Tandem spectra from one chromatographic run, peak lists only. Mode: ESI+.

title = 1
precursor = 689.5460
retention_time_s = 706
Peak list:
[689.5446, 100]
[686.4354, 77]
[361.0233, 34]
[687.3976, 28]
[359.0272, 26]
[362.0406, 24]
[355.0773, 23]
[360.0307, 21]
[687.4654, 21]
[391.2923, 20]
[476.0049, 17]
[300.0666, 17]
[419.2297, 15]
[544.2702, 15]
[415.2230, 15]
[239.1009, 14]
[265.1568, 14]
[575.4691, 13]
[365.3490, 13]
[491.0607, 13]
[241.0912, 13]
[344.0099, 13]
[356.0638, 12]
[431.0827, 12]
[577.4773, 12]
[179.0772, 12]
[209.0146, 12]
[268.9827, 11]
[535.3997, 11]
[478.0234, 10]
[687.1569, 10]
[357.0721, 10]
[240.0945, 9]
[305.0278, 9]
[655.6367, 9]
[671.5314, 9]

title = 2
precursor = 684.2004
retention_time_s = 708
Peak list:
[359.0283, 100]
[355.0697, 56]
[429.0878, 38]
[341.0163, 37]
[239.0945, 28]
[360.0259, 28]
[299.0595, 23]
[361.0225, 23]
[225.0411, 21]
[285.0081, 21]
[356.0685, 16]
[430.0871, 12]
[281.0496, 12]
[342.0203, 12]
[418.9928, 10]
[221.0836, 9]
[400.9833, 9]
[343.0146, 8]
[240.0971, 8]
[301.0566, 8]
[373.0779, 7]
[431.0877, 7]
[266.9983, 6]
[357.0633, 6]
[489.0515, 6]
[362.0240, 6]
[226.0431, 6]
[286.0092, 6]
[241.0908, 6]
[475.0042, 5]
[207.0304, 4]
[223.0666, 4]
[227.0342, 4]

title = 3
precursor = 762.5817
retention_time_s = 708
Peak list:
[762.5861, 100]
[606.4699, 23]
[650.4603, 17]
[385.2479, 14]
[252.1057, 13]
[520.3299, 13]
[538.3477, 12]
[346.1904, 11]
[580.3738, 11]
[759.8516, 11]
[652.4484, 11]
[734.5374, 10]
[521.3214, 9]
[759.4191, 9]
[341.0198, 9]
[515.0078, 9]
[581.4576, 9]
[623.0477, 9]
[691.5014, 9]
[483.2526, 9]
[598.5892, 8]
[711.5863, 8]
[707.5330, 8]
[759.1979, 8]
[607.3752, 7]
[240.1085, 7]
[760.5439, 7]
[476.3254, 7]
[382.2208, 7]
[436.2716, 7]
[688.5043, 7]
[595.4076, 7]
[548.3854, 7]
[760.5163, 7]
[651.4668, 6]
[760.4750, 6]

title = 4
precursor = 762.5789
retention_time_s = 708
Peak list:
[762.5812, 100]
[650.4675, 30]
[633.4462, 17]
[651.4619, 13]
[206.0860, 10]
[705.5290, 10]
[306.1487, 9]
[269.2254, 9]
[607.4785, 9]
[664.3292, 9]
[538.3347, 8]
[418.2562, 8]
[215.1379, 8]
[693.5633, 7]
[166.0480, 7]
[531.3320, 7]
[520.3139, 7]
[734.5142, 7]
[423.2621, 7]
[289.1285, 7]
[749.4115, 7]
[263.1286, 7]
[492.5406, 7]
[328.1879, 6]
[484.2832, 6]
[197.0771, 6]
[209.0228, 6]
[519.4442, 6]
[760.6600, 6]
[492.3313, 6]
[497.2355, 6]
[494.3298, 6]
[556.3693, 6]
[699.5933, 5]
[281.0507, 5]
[380.2058, 5]

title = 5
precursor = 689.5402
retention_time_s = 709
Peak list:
[361.0273, 100]
[357.0629, 92]
[360.0253, 77]
[686.4419, 57]
[689.5333, 56]
[356.0785, 55]
[359.0264, 50]
[431.0869, 41]
[239.0927, 40]
[429.0862, 38]
[687.4417, 37]
[225.0403, 35]
[300.0566, 34]
[362.0231, 34]
[343.0112, 34]
[301.0595, 31]
[344.0195, 29]
[355.0605, 28]
[226.0444, 27]
[432.0804, 27]
[358.0669, 26]
[342.0141, 25]
[401.9819, 23]
[402.9851, 21]
[575.4584, 20]
[228.0425, 18]
[420.9888, 18]
[476.0048, 17]
[267.0053, 17]
[227.0390, 16]
[229.0180, 15]
[363.0286, 14]
[400.9939, 14]
[283.0488, 14]
[686.5389, 13]
[341.0142, 13]

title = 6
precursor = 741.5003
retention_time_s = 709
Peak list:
[741.4952, 100]
[600.5013, 17]
[738.5714, 12]
[210.0838, 12]
[261.1065, 12]
[685.4325, 12]
[249.1079, 11]
[739.8238, 10]
[739.4477, 8]
[603.5275, 8]
[198.9740, 7]
[677.4213, 7]
[679.4846, 7]
[409.7583, 7]
[195.0033, 7]
[685.6118, 7]
[636.3836, 7]
[650.4132, 6]
[242.8404, 6]
[599.5053, 6]
[654.9461, 6]
[498.2343, 6]
[647.2642, 5]
[577.5211, 5]
[715.5012, 5]
[580.3522, 4]
[737.6854, 3]

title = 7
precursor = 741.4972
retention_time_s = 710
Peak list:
[741.4955, 100]
[739.4367, 35]
[189.1249, 13]
[603.5320, 12]
[617.5193, 12]
[198.9714, 12]
[208.0813, 10]
[259.2377, 10]
[529.3484, 10]
[361.2321, 9]
[698.4872, 9]
[738.6234, 9]
[261.1291, 9]
[739.5908, 9]
[552.5447, 9]
[572.3891, 9]
[256.9331, 9]
[697.4722, 9]
[673.4193, 7]
[498.2177, 7]
[599.5079, 7]
[720.5345, 7]
[685.3895, 7]
[580.3528, 6]
[554.5109, 6]
[738.0067, 6]
[699.3563, 5]
[620.5474, 4]
[704.7905, 4]

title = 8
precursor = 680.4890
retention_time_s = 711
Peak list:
[341.0180, 100]
[551.3269, 79]
[359.0292, 73]
[355.0694, 48]
[607.4005, 35]
[429.0846, 34]
[495.2574, 25]
[327.2245, 24]
[225.0405, 23]
[299.0625, 19]
[677.4802, 18]
[677.5691, 18]
[400.9999, 17]
[239.0938, 16]
[344.9650, 16]
[400.9774, 15]
[608.3936, 14]
[537.4768, 14]
[595.3788, 14]
[268.9689, 12]
[496.2840, 12]
[261.1689, 11]
[423.2789, 11]
[253.0102, 11]
[292.1686, 11]
[552.3352, 11]
[273.2567, 11]
[233.1746, 10]
[209.0201, 10]
[221.0862, 10]
[184.9810, 10]
[196.9755, 9]
[651.5533, 9]
[447.0996, 9]
[613.5206, 9]
[285.0068, 9]

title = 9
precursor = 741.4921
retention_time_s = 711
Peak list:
[741.4960, 100]
[739.4470, 33]
[195.0035, 16]
[698.4738, 13]
[599.5179, 12]
[399.3467, 11]
[437.2243, 11]
[577.5173, 10]
[634.0156, 10]
[215.1693, 9]
[264.1147, 9]
[402.7926, 9]
[685.4464, 9]
[551.5207, 8]
[475.2365, 8]
[518.3277, 8]
[563.0056, 8]
[720.5007, 7]
[327.1772, 7]
[594.3846, 7]
[706.5142, 7]
[319.1995, 7]
[431.0764, 7]
[234.0789, 6]
[639.4953, 6]
[563.4374, 6]
[445.3035, 6]
[572.4504, 6]
[669.5494, 6]
[293.1899, 5]
[483.3215, 5]
[683.5020, 5]
[731.7279, 5]
[595.3742, 5]
[493.3326, 5]
[579.5198, 5]

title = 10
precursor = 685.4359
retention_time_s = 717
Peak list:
[685.4365, 100]
[438.1736, 12]
[226.0469, 12]
[355.0739, 11]
[359.0310, 11]
[356.0757, 10]
[447.2901, 10]
[227.0205, 10]
[331.2207, 10]
[666.5615, 9]
[302.0814, 9]
[341.0163, 9]
[312.0664, 9]
[268.9964, 8]
[629.7717, 8]
[391.2831, 7]
[609.4012, 7]
[682.6638, 7]
[360.0473, 7]
[230.1009, 6]
[329.3795, 6]
[340.1640, 6]
[419.9901, 6]
[512.5017, 6]
[342.9901, 6]
[349.2835, 6]
[221.0895, 5]
[303.0541, 5]
[285.0128, 5]
[682.7346, 5]
[396.9802, 5]
[414.2728, 5]
[683.5003, 5]
[652.5630, 4]
[575.4612, 4]
[665.4586, 4]

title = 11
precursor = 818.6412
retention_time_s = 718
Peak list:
[818.6464, 100]
[706.5209, 26]
[714.5035, 24]
[707.5228, 20]
[594.3940, 17]
[816.6138, 16]
[323.2935, 16]
[715.5081, 16]
[765.4460, 16]
[235.1254, 15]
[815.0206, 14]
[613.3246, 13]
[447.3008, 13]
[683.2906, 13]
[603.3918, 12]
[816.8333, 12]
[378.2185, 12]
[731.3623, 12]
[614.3077, 12]
[609.4472, 12]
[401.1505, 12]
[541.3939, 11]
[688.4657, 11]
[388.2508, 11]
[721.3595, 11]
[786.6942, 11]
[662.5255, 11]
[709.5379, 10]
[782.5483, 10]
[637.0837, 10]
[814.6161, 10]
[464.2516, 9]
[660.5248, 9]
[716.9929, 9]
[708.4880, 9]
[761.6155, 9]

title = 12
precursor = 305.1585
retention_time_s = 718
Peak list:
[305.1578, 100]
[219.1742, 14]
[208.1616, 8]
[276.2751, 7]
[248.1276, 7]
[217.1965, 6]

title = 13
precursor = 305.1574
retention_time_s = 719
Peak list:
[305.1581, 100]
[199.1191, 9]
[194.8717, 9]
[286.2122, 9]
[205.0970, 7]
[202.1420, 7]
[303.1529, 7]
[259.2079, 5]

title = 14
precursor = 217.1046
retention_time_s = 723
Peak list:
[217.1047, 100]
[174.0946, 11]
[194.0889, 10]
[201.0984, 8]
[173.1045, 8]
[202.1432, 7]
[171.0889, 7]

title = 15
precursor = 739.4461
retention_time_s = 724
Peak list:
[739.4486, 100]
[577.5182, 90]
[599.4974, 68]
[198.9778, 52]
[697.4712, 36]
[578.5191, 27]
[239.0556, 24]
[617.5118, 24]
[475.2399, 24]
[549.4821, 24]
[698.4760, 22]
[193.0435, 21]
[600.5046, 20]
[552.5117, 17]
[497.2275, 16]
[551.4973, 14]
[736.4839, 13]
[221.0586, 12]
[737.5216, 11]
[216.9844, 11]
[307.1940, 10]
[670.3474, 10]
[195.0008, 10]
[300.2677, 10]
[333.2763, 9]
[446.2482, 9]
[678.3965, 9]
[251.2462, 9]
[478.9680, 8]
[581.2650, 8]
[501.2614, 8]
[517.3206, 7]
[369.3612, 7]
[659.4727, 7]
[721.5226, 7]
[237.2271, 7]

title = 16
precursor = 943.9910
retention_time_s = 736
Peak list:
[943.9843, 100]
[683.6448, 17]
[214.9179, 14]
[664.6379, 13]
[372.0706, 10]
[663.7058, 10]
[755.0696, 9]
[252.0409, 8]
[665.3091, 8]
[805.2175, 8]
[791.7348, 8]
[795.8707, 8]
[425.1401, 7]
[933.1915, 7]
[520.4229, 7]
[574.6984, 7]
[286.8773, 7]
[537.4821, 7]
[417.0184, 7]
[834.6808, 7]
[841.4711, 7]
[367.1366, 7]
[453.5352, 7]
[913.0876, 6]
[598.9951, 6]
[891.4442, 6]
[684.6616, 6]
[268.9450, 6]
[462.1930, 6]
[563.5198, 6]
[825.6159, 6]
[822.4666, 5]
[362.9303, 5]
[448.1754, 5]
[740.4235, 5]
[613.2403, 5]

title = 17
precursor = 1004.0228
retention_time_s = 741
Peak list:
[943.9933, 100]
[230.8899, 27]
[944.9874, 26]
[248.9107, 24]
[339.8053, 19]
[737.6187, 17]
[959.5665, 17]
[735.6322, 16]
[284.9333, 15]
[890.4487, 15]
[187.9360, 14]
[310.9153, 14]
[772.2446, 14]
[280.8869, 14]
[814.5103, 14]
[187.0002, 13]
[403.9913, 13]
[754.6099, 12]
[914.3274, 12]
[406.8039, 12]
[292.0473, 12]
[394.8643, 12]
[826.4914, 11]
[370.8788, 11]
[238.9119, 11]
[983.8809, 11]
[896.4498, 10]
[922.0197, 10]
[277.9011, 10]
[419.0788, 10]
[701.1824, 10]
[923.0068, 10]
[562.9918, 9]
[770.9418, 9]
[789.3671, 9]
[453.7482, 8]

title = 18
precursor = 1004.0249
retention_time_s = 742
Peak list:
[943.9862, 100]
[755.2220, 18]
[262.9309, 16]
[842.6961, 15]
[248.9004, 15]
[645.1328, 14]
[489.7372, 14]
[266.9114, 12]
[922.0184, 12]
[870.4033, 11]
[945.0246, 11]
[294.9361, 10]
[782.4412, 10]
[984.4864, 9]
[318.7886, 9]
[258.8333, 9]
[295.9164, 9]
[493.2361, 9]
[596.8301, 8]
[868.1154, 8]
[853.5148, 8]
[795.2142, 7]
[994.9528, 7]
[983.9901, 7]
[761.5640, 7]
[902.0015, 7]
[487.1599, 7]
[943.8826, 7]
[953.3631, 6]
[520.7344, 6]
[983.9339, 5]
[684.3398, 5]
[375.0077, 5]

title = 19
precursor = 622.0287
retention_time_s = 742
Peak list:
[622.0288, 100]
[558.0323, 21]
[532.1078, 19]
[540.0054, 19]
[413.9706, 17]
[618.1328, 16]
[302.8169, 15]
[528.7040, 15]
[274.9209, 14]
[475.6625, 14]
[479.7020, 14]
[530.2133, 14]
[299.2511, 13]
[462.7551, 13]
[525.8947, 13]
[445.7446, 13]
[588.0842, 13]
[183.0556, 13]
[461.1503, 12]
[542.0248, 12]
[412.7667, 12]
[510.0666, 12]
[544.6394, 12]
[366.7922, 11]
[563.2171, 11]
[457.6943, 11]
[484.2047, 11]
[475.1632, 11]
[573.3091, 11]
[290.9359, 10]
[411.9946, 10]
[511.2787, 10]
[476.6918, 10]
[266.9048, 10]
[386.6838, 10]
[578.2673, 9]

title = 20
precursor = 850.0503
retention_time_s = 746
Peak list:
[808.0010, 100]
[683.2079, 16]
[666.6302, 15]
[797.4225, 15]
[787.2111, 12]
[738.3210, 11]
[775.5609, 10]
[662.0677, 9]
[675.9969, 9]
[666.2299, 9]
[683.8436, 9]
[778.6347, 9]
[483.0017, 8]
[646.3307, 8]
[374.9643, 8]
[673.0422, 7]
[816.3355, 7]
[793.4239, 6]
[808.9803, 6]
[678.1656, 6]
[646.5844, 6]
[489.0663, 5]
[817.5316, 5]
[499.9050, 5]
[469.1540, 4]
[597.2341, 4]
[809.0330, 4]

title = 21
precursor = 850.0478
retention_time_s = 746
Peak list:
[808.0068, 100]
[619.9909, 20]
[808.9783, 17]
[664.3629, 15]
[709.2728, 15]
[629.1058, 14]
[295.9626, 14]
[300.9215, 14]
[622.2993, 13]
[652.1797, 13]
[573.1761, 13]
[759.6493, 13]
[606.7189, 12]
[616.0956, 12]
[561.4482, 12]
[692.9600, 12]
[809.0178, 12]
[297.2004, 12]
[684.2989, 11]
[451.9560, 11]
[672.0715, 11]
[807.8704, 10]
[567.3441, 10]
[706.5574, 10]
[808.4597, 10]
[562.6509, 10]
[542.2434, 9]
[503.1017, 9]
[558.6374, 9]
[742.4662, 9]
[752.6215, 9]
[808.0863, 9]
[611.9944, 9]
[608.6417, 8]
[731.7221, 8]
[533.6813, 8]

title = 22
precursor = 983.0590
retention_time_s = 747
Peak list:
[922.0071, 100]
[683.5162, 17]
[827.0493, 16]
[795.0568, 15]
[299.0550, 13]
[769.1697, 13]
[361.0372, 11]
[738.7465, 11]
[922.9991, 10]
[473.9290, 10]
[744.4589, 10]
[681.6969, 9]
[318.8787, 9]
[688.8169, 8]
[250.8586, 7]
[522.7395, 7]
[638.7820, 7]
[916.8959, 7]
[897.8948, 7]
[754.5452, 6]
[630.6293, 6]
[348.0640, 6]
[824.7484, 5]
[912.9498, 4]

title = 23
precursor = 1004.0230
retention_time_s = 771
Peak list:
[943.9945, 100]
[670.5493, 16]
[998.0129, 15]
[558.7355, 11]
[702.7607, 11]
[884.3691, 11]
[944.9791, 11]
[693.9556, 10]
[669.9373, 10]
[804.0673, 9]
[698.3321, 9]
[704.9807, 9]
[753.7110, 8]
[856.7521, 8]
[880.5862, 8]
[590.8732, 8]
[922.0164, 8]
[786.8696, 7]
[949.1201, 7]
[948.8795, 7]
[924.8965, 6]
[679.0182, 6]

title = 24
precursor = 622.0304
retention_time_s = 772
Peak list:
[622.0289, 100]
[540.0075, 20]
[471.7963, 12]
[465.9716, 12]
[323.9410, 11]
[380.9250, 10]
[534.8425, 9]
[382.0256, 9]
[337.1184, 9]
[398.8539, 8]
[450.7151, 8]
[393.9597, 8]
[346.8744, 8]
[541.0188, 7]
[489.7480, 7]
[390.8075, 7]
[415.9759, 6]
[477.9856, 6]
[393.2976, 6]
[395.9683, 5]
[371.3418, 5]
[369.9457, 5]

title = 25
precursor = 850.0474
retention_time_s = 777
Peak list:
[808.0048, 100]
[809.0248, 22]
[476.9450, 13]
[279.1891, 12]
[672.7302, 10]
[576.8591, 9]
[632.0026, 9]
[647.8529, 9]
[695.9950, 9]
[492.2801, 7]
[602.1376, 7]
[401.8643, 6]
[748.3209, 6]
[478.7294, 6]
[615.7364, 6]
[699.7410, 6]
[673.5330, 6]
[693.1301, 6]
[447.0793, 6]
[540.8002, 6]
[809.9758, 5]
[651.8998, 5]
[742.2592, 5]
[744.4891, 4]
[579.5889, 4]

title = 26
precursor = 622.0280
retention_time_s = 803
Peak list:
[622.0323, 100]
[540.0009, 37]
[478.9912, 18]
[494.8589, 13]
[522.4065, 13]
[547.7206, 13]
[542.0256, 12]
[337.0975, 12]
[477.9819, 11]
[518.8004, 11]
[475.9881, 10]
[336.8211, 10]
[428.8882, 9]
[415.9940, 9]
[412.9118, 9]
[388.8401, 8]
[360.9588, 8]
[257.1080, 8]
[457.9817, 7]
[513.0784, 7]
[558.7748, 7]
[360.7551, 7]
[496.0117, 6]
[594.5212, 6]
[395.9314, 6]
[541.0222, 6]
[413.9706, 5]

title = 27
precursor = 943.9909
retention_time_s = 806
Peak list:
[943.9890, 100]
[559.4968, 12]
[725.3782, 10]
[718.6349, 9]
[744.7322, 9]
[641.7766, 7]
[774.6011, 7]
[562.7949, 6]
[712.7638, 6]
[831.7229, 6]
[434.7273, 5]
[600.7445, 5]
[761.8145, 5]
[730.7374, 5]
[768.1310, 5]
[584.8454, 5]
[709.6213, 4]
[849.9356, 4]
[712.9113, 4]
[772.9882, 4]
[482.9361, 3]
[624.9908, 3]

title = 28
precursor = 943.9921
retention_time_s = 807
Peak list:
[943.9968, 100]
[379.9772, 11]
[613.8574, 8]
[239.0963, 8]
[635.7321, 7]
[665.8289, 7]
[252.0598, 6]
[328.9614, 5]
[581.4131, 5]
[450.9432, 5]
[927.5541, 5]
[883.6387, 4]
[654.7573, 4]
[625.9299, 4]
[652.8575, 4]
[855.7297, 4]
[716.8365, 4]
[791.7753, 4]
[558.7911, 3]
[800.5281, 3]
[636.9036, 2]

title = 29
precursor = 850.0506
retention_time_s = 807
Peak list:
[808.0059, 100]
[404.9553, 15]
[607.1652, 12]
[510.9182, 11]
[449.0110, 11]
[420.7509, 10]
[440.8957, 9]
[400.9825, 9]
[591.0325, 9]
[673.7760, 9]
[848.0649, 9]
[301.1355, 8]
[342.9207, 8]
[822.5779, 8]
[494.2547, 7]
[808.9996, 7]
[619.8051, 7]
[653.8838, 7]
[450.2580, 7]
[695.8947, 7]
[607.0338, 6]
[779.0065, 6]
[696.8365, 5]
[668.8463, 5]
[687.0964, 5]
[557.9284, 4]

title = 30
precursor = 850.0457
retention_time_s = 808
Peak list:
[808.0051, 100]
[809.0026, 22]
[677.6762, 21]
[457.9203, 15]
[634.7244, 15]
[649.8627, 15]
[559.4278, 14]
[624.3801, 13]
[360.0147, 13]
[565.9786, 12]
[550.8719, 12]
[416.9314, 12]
[805.8525, 11]
[673.8553, 11]
[626.9122, 11]
[544.9637, 10]
[599.8807, 10]
[629.2282, 10]
[684.8130, 10]
[807.9335, 10]
[543.0847, 9]
[628.8483, 9]
[701.3706, 8]
[596.9375, 8]
[545.7103, 8]
[502.8961, 7]
[820.8898, 6]
[370.8482, 6]
[555.8225, 6]
[613.9493, 5]
[676.6776, 5]

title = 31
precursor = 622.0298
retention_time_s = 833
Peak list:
[622.0306, 100]
[539.9980, 27]
[229.9817, 14]
[306.9457, 14]
[341.8915, 9]
[390.8890, 9]
[317.1927, 9]
[437.9121, 8]
[469.8372, 7]
[446.8955, 7]
[413.9771, 6]
[414.9998, 6]
[488.3100, 6]
[470.6832, 5]
[370.9859, 5]
[467.8980, 5]
[477.9167, 5]
[428.8824, 4]
[480.1540, 4]
[478.3859, 3]
[407.9060, 3]

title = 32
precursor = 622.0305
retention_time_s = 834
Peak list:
[622.0276, 100]
[540.0103, 18]
[444.8311, 10]
[455.9861, 9]
[296.9455, 8]
[538.0140, 8]
[463.0736, 8]
[346.0137, 8]
[542.7260, 7]
[335.1594, 7]
[488.2085, 7]
[393.9724, 7]
[458.8587, 6]
[467.2278, 6]
[559.0492, 6]
[354.8173, 6]
[476.9025, 6]
[403.9131, 6]
[478.9962, 6]
[354.8964, 5]
[484.8566, 5]
[484.9907, 5]
[472.7990, 5]
[542.0021, 5]
[466.8295, 4]
[489.8046, 4]
[299.0278, 4]
[457.1276, 3]
[414.9361, 3]
[411.9896, 3]

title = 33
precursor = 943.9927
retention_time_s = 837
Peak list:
[943.9974, 100]
[507.4855, 10]
[640.2975, 10]
[660.2852, 10]
[674.6757, 9]
[936.9113, 9]
[703.7785, 8]
[783.7592, 8]
[546.9733, 8]
[375.2592, 8]
[884.0726, 8]
[736.7842, 7]
[522.8478, 7]
[922.0067, 7]
[609.6878, 6]
[760.6242, 6]
[672.8679, 6]
[720.6993, 6]
[693.8425, 6]
[702.7695, 5]
[828.0261, 5]
[534.9475, 5]
[496.7568, 5]
[633.7526, 4]
[785.5927, 4]

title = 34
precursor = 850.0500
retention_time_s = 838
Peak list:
[808.0071, 100]
[809.0052, 28]
[560.9680, 13]
[358.9509, 12]
[641.1361, 11]
[675.7322, 11]
[287.0723, 11]
[612.9069, 10]
[394.8860, 9]
[652.8998, 9]
[769.0203, 7]
[578.6685, 7]
[641.8809, 7]
[430.9300, 7]
[702.8739, 5]
[592.5715, 4]
[808.9440, 4]

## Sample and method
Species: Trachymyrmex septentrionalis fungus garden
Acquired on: maXis
Run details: extract: dichloromethane/methanol; material: fungus garden; method: C18 reversed phase, ESI, maXis Q-TOF
Study: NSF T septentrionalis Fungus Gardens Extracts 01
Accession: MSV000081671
